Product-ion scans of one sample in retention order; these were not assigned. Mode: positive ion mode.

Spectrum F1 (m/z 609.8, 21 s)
(238.5 10)
(241.1 3)
(261.6 5)
(263.5 2)
(266.7 3)
(282.7 4)
(284.1 6)
(284.9 4)
(291.6 3)
(298.4 3)
(300.6 3)
(305.7 4)
(307.7 21)
(321.5 15)
(325.3 10)
(354.8 100)
(372.6 3)
(400.8 9)
(414.6 8)
(437.1 1)
(439.0 3)
(441.0 3)
(442.0 3)
(451.2 2)
(488.7 1)
(530.0 6)
(536.2 6)
(574.7 11)
(577.1 5)
(579.1 3)
(591.1 8)
(593.3 13)
(594.4 8)
(595.0 5)
(605.6 5)

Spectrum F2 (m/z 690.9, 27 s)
(297.0 12)
(301.6 10)
(325.0 16)
(337.4 6)
(341.3 8)
(343.0 30)
(375.0 57)
(382.0 8)
(383.2 37)
(383.9 10)
(385.6 60)
(408.7 100)
(415.6 19)
(417.4 13)
(428.3 14)
(430.1 7)
(438.0 11)
(442.0 10)
(448.1 45)
(449.0 56)
(480.1 31)
(510.0 64)
(517.0 7)
(522.1 7)
(523.9 17)
(542.1 19)
(557.3 9)
(564.5 8)
(603.4 6)
(605.7 23)
(645.1 14)
(661.3 11)
(662.1 8)
(675.0 17)
(685.4 24)
(691.3 11)

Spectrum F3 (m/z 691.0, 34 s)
(284.6 15)
(301.7 4)
(325.2 10)
(328.1 8)
(338.1 4)
(343.1 23)
(362.7 4)
(369.3 7)
(369.9 6)
(375.0 52)
(382.1 10)
(382.8 6)
(383.5 22)
(385.5 38)
(408.7 100)
(415.1 7)
(416.8 12)
(428.3 6)
(441.2 5)
(445.9 5)
(447.9 32)
(448.7 5)
(449.3 11)
(480.1 13)
(502.7 4)
(509.9 74)
(517.1 11)
(518.1 8)
(521.8 7)
(523.9 4)
(532.3 6)
(541.8 7)
(603.5 14)
(605.7 7)
(686.0 6)
(691.0 33)

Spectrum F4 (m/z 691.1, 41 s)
(215.0 4)
(284.8 10)
(294.5 4)
(302.1 4)
(303.6 8)
(343.0 22)
(348.2 3)
(357.1 3)
(365.7 4)
(373.5 10)
(374.9 60)
(382.8 13)
(383.5 61)
(385.5 56)
(408.7 100)
(410.6 8)
(411.4 12)
(414.5 5)
(415.6 19)
(417.0 13)
(432.0 4)
(447.7 43)
(448.8 60)
(480.0 28)
(489.9 16)
(505.4 9)
(509.9 83)
(522.3 14)
(523.0 18)
(524.1 27)
(530.7 4)
(542.0 10)
(605.4 9)
(667.1 4)
(686.0 5)
(691.5 17)

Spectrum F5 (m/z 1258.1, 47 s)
(699.0 1)
(1005.3 5)
(1007.3 8)
(1008.5 2)
(1009.4 3)
(1043.7 2)
(1044.9 3)
(1047.0 2)
(1048.7 2)
(1074.0 2)
(1074.6 1)
(1076.4 1)
(1089.9 3)
(1091.4 3)
(1096.4 1)
(1114.2 2)
(1129.1 3)
(1136.9 2)
(1176.1 11)
(1177.6 47)
(1178.3 100)
(1179.2 8)
(1189.9 5)
(1192.9 1)
(1195.1 2)
(1204.6 3)
(1209.1 2)
(1212.2 1)
(1213.5 3)
(1214.8 3)
(1215.9 5)
(1216.9 2)
(1217.7 3)
(1239.6 2)
(1243.0 2)
(1258.2 2)

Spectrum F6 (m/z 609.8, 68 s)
(210.9 2)
(226.7 1)
(231.7 12)
(238.4 15)
(260.0 1)
(261.6 2)
(267.1 4)
(268.7 9)
(282.3 7)
(284.8 15)
(289.6 2)
(290.3 2)
(291.7 5)
(297.8 1)
(298.5 4)
(306.7 2)
(307.6 17)
(309.5 10)
(321.5 6)
(325.1 9)
(327.5 2)
(354.9 100)
(370.6 5)
(372.3 9)
(576.6 5)
(591.8 3)

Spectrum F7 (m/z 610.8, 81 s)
(237.2 2)
(238.6 4)
(239.9 2)
(259.8 2)
(261.2 3)
(267.1 1)
(267.9 2)
(268.7 17)
(270.1 7)
(281.6 3)
(284.7 12)
(285.7 10)
(291.7 8)
(298.4 11)
(299.5 10)
(307.7 3)
(308.8 14)
(321.4 4)
(322.7 3)
(325.5 6)
(326.3 3)
(330.5 2)
(354.8 100)
(355.8 84)
(370.9 6)
(382.5 2)
(396.5 2)
(414.8 2)
(418.6 2)
(454.6 3)
(474.6 2)
(489.0 3)
(490.1 2)
(516.4 3)
(577.8 1)
(592.4 6)

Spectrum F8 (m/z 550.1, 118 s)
(195.0 2)
(212.0 100)
(212.6 1)
(283.0 32)
(338.1 3)
(339.0 66)
(550.2 1)

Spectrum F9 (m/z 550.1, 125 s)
(195.0 4)
(212.0 100)
(280.3 1)
(283.0 33)
(337.6 2)
(338.9 78)
(456.1 1)
(477.1 2)
(511.8 2)
(531.5 1)
(550.1 3)

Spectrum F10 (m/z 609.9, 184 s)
(238.5 8)
(266.9 4)
(268.8 9)
(281.0 1)
(282.4 3)
(284.6 39)
(289.9 1)
(298.7 7)
(301.7 2)
(305.7 3)
(307.8 14)
(309.4 2)
(321.7 7)
(325.1 3)
(354.8 100)
(370.6 4)
(372.4 8)
(381.9 2)
(414.7 5)
(418.3 3)
(441.4 1)
(488.9 1)
(576.6 2)

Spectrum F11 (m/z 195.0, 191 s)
(88.8 5)
(106.7 2)
(129.7 4)
(132.8 12)
(134.9 2)
(137.9 100)
(138.8 6)
(150.8 2)
(176.6 9)
(178.8 2)
(195.0 20)

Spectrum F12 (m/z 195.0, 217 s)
(88.7 13)
(129.5 4)
(132.8 11)
(137.9 100)
(138.9 14)
(176.9 7)
(195.0 24)

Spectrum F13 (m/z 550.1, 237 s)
(195.0 3)
(212.0 100)
(212.8 2)
(283.0 32)
(337.7 3)
(338.4 1)
(339.0 60)
(437.5 1)
(456.2 1)
(533.5 2)
(534.3 1)
(550.2 3)

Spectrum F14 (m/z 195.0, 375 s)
(85.8 1)
(88.8 5)
(129.6 5)
(130.6 2)
(132.8 14)
(134.7 2)
(137.3 2)
(137.9 100)
(139.0 11)
(148.9 1)
(150.7 3)
(176.8 7)
(181.0 1)
(195.0 17)

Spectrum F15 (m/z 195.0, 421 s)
(88.8 7)
(112.1 1)
(129.5 2)
(132.7 13)
(133.8 1)
(134.9 1)
(137.9 100)
(139.0 11)
(150.6 4)
(152.0 1)
(153.6 2)
(171.6 2)
(176.8 4)
(195.0 17)

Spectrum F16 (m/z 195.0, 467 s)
(86.9 1)
(88.7 5)
(126.1 2)
(129.8 5)
(132.8 16)
(137.9 100)
(138.9 15)
(148.1 2)
(150.8 4)
(176.9 3)
(178.8 2)
(194.9 8)

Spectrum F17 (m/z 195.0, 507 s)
(88.6 5)
(129.5 1)
(132.9 16)
(137.9 100)
(138.9 4)
(148.7 2)
(150.9 3)
(176.9 4)
(177.9 1)
(181.8 3)
(194.9 23)

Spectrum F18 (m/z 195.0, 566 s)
(80.6 1)
(88.8 7)
(109.5 1)
(129.5 3)
(132.7 10)
(133.8 1)
(137.9 100)
(138.9 8)
(148.8 2)
(150.7 5)
(155.8 1)
(176.9 8)
(178.7 3)
(180.8 2)
(195.0 20)

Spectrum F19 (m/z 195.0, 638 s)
(82.5 1)
(88.9 6)
(120.9 2)
(129.7 2)
(132.8 10)
(137.9 100)
(138.8 12)
(151.0 8)
(176.9 5)
(177.8 4)
(195.0 27)

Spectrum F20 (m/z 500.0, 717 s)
(147.7 1)
(221.1 5)
(251.9 2)
(266.9 5)
(280.8 4)
(284.9 99)
(302.9 70)
(344.8 100)
(355.9 3)
(436.1 3)
(467.9 1)
(482.1 3)

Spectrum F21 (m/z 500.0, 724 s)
(193.0 2)
(197.9 3)
(221.0 4)
(267.0 4)
(280.8 4)
(284.9 73)
(302.8 59)
(344.8 100)
(406.8 2)
(436.2 1)
(482.0 5)

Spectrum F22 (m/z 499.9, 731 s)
(192.9 1)
(197.7 2)
(221.0 6)
(280.8 1)
(284.3 4)
(284.9 100)
(302.8 36)
(344.0 4)
(344.9 78)
(481.9 11)

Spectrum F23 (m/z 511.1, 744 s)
(143.8 3)
(154.0 6)
(160.8 1)
(169.7 3)
(196.5 4)
(197.8 26)
(207.1 1)
(223.0 1)
(235.2 2)
(240.9 4)
(246.8 6)
(250.0 2)
(264.7 1)
(282.9 44)
(296.0 64)
(297.1 1)
(313.9 100)
(339.9 30)
(356.9 5)
(364.8 2)
(412.6 1)
(480.0 8)
(481.2 1)
(493.1 20)

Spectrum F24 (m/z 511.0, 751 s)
(153.0 2)
(153.7 3)
(160.7 5)
(164.0 1)
(169.8 3)
(190.8 1)
(196.6 2)
(197.8 21)
(209.0 2)
(210.7 3)
(223.0 2)
(240.8 3)
(247.0 5)
(247.9 2)
(265.2 2)
(282.9 35)
(296.0 62)
(313.9 100)
(339.0 1)
(339.8 44)
(396.0 6)
(413.2 3)
(453.1 2)
(462.3 1)
(480.0 7)
(481.0 4)
(493.1 17)

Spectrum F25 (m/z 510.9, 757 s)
(143.9 3)
(153.7 3)
(154.7 1)
(160.9 4)
(169.9 3)
(182.2 3)
(191.3 2)
(197.8 45)
(214.8 2)
(241.7 3)
(247.1 4)
(251.8 2)
(265.0 4)
(282.9 29)
(296.0 54)
(296.7 1)
(313.2 4)
(313.9 100)
(323.1 8)
(339.8 25)
(342.2 4)
(369.0 1)
(382.0 1)
(396.3 1)
(411.5 4)
(421.9 2)
(425.8 1)
(438.0 1)
(465.1 1)
(480.2 15)
(481.4 3)
(493.2 22)

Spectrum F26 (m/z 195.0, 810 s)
(88.8 9)
(129.6 3)
(132.8 14)
(137.9 100)
(138.8 13)
(150.7 8)
(156.4 2)
(175.8 3)
(177.0 1)
(195.0 10)

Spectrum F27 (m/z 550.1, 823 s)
(195.0 2)
(212.0 100)
(283.0 35)
(338.9 50)

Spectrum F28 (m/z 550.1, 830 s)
(195.0 4)
(212.0 100)
(282.9 30)
(338.9 73)

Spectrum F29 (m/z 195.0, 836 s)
(88.9 12)
(129.5 4)
(132.8 22)
(134.8 2)
(137.9 100)
(139.0 6)
(145.9 1)
(150.8 11)
(154.2 1)
(175.6 4)
(176.8 11)
(182.7 2)
(187.0 2)
(194.8 15)

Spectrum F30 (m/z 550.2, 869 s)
(159.8 8)
(212.2 6)
(221.0 6)
(244.6 2)
(282.9 9)
(307.9 15)
(338.8 7)
(340.3 11)
(421.9 19)
(433.2 7)
(481.8 2)
(532.0 15)
(541.1 8)
(550.1 100)

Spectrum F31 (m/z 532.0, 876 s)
(153.9 8)
(181.7 7)
(197.7 3)
(299.0 1)
(316.9 12)
(334.9 100)
(360.8 16)
(514.1 6)

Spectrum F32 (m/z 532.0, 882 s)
(153.9 5)
(181.8 7)
(197.7 2)
(236.9 2)
(316.9 22)
(334.9 100)
(360.1 1)
(360.9 13)
(514.2 10)

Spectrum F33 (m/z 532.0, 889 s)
(153.9 5)
(181.8 7)
(197.8 3)
(298.8 2)
(316.8 15)
(334.9 100)
(360.8 15)
(514.1 13)

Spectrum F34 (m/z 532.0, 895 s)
(153.9 7)
(169.5 2)
(181.9 9)
(197.8 3)
(299.0 1)
(299.9 2)
(316.8 20)
(334.2 1)
(334.9 100)
(360.0 3)
(360.8 9)
(434.0 2)
(514.1 14)

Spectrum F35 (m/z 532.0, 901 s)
(154.0 7)
(181.8 6)
(197.9 1)
(300.1 2)
(316.9 15)
(334.9 100)
(360.3 2)
(360.9 13)
(434.0 1)
(513.4 1)
(514.2 9)

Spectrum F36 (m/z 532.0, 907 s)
(153.8 6)
(171.8 1)
(181.8 8)
(190.9 1)
(197.8 4)
(316.9 13)
(334.9 100)
(337.1 1)
(360.8 21)
(417.1 1)
(433.9 2)
(502.1 1)
(514.2 9)

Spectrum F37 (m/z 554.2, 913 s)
(275.1 3)
(299.8 1)
(314.0 2)
(315.6 5)
(339.1 9)
(355.0 41)
(356.0 6)
(379.2 1)
(382.3 2)
(383.0 100)
(384.0 15)
(400.1 15)
(401.1 4)
(524.1 14)
(525.1 3)
(526.2 3)
(536.1 42)
(537.2 9)
(554.1 14)

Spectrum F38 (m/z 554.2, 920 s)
(275.0 2)
(299.1 1)
(314.6 1)
(315.6 5)
(339.0 8)
(355.0 40)
(356.1 3)
(364.9 1)
(383.0 100)
(383.9 18)
(400.1 15)
(401.1 5)
(524.1 14)
(525.2 5)
(526.3 2)
(535.4 1)
(536.1 47)
(537.1 11)
(554.1 15)

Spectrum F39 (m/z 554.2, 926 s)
(274.9 2)
(314.1 2)
(315.4 7)
(339.0 7)
(340.0 2)
(355.1 36)
(356.1 3)
(383.0 100)
(384.0 16)
(400.1 14)
(401.1 6)
(524.1 11)
(525.1 3)
(536.1 41)
(537.1 12)
(554.2 22)

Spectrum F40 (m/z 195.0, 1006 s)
(57.8 1)
(88.8 13)
(106.4 3)
(129.6 3)
(132.7 15)
(137.9 100)
(139.0 8)
(150.8 2)
(155.8 2)
(173.6 1)
(176.8 3)
(195.0 14)

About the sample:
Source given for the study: six distinct collections of cyanobacteria
MS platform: LCQ Classic
Preparation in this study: Cyanobacterial extracts fractionated into nine fractions by polarity; LC-MS/MS on an LCQ Classic.
Sample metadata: fraction: D
Project: Molecular networking as a dereplication strategy-Figure 3
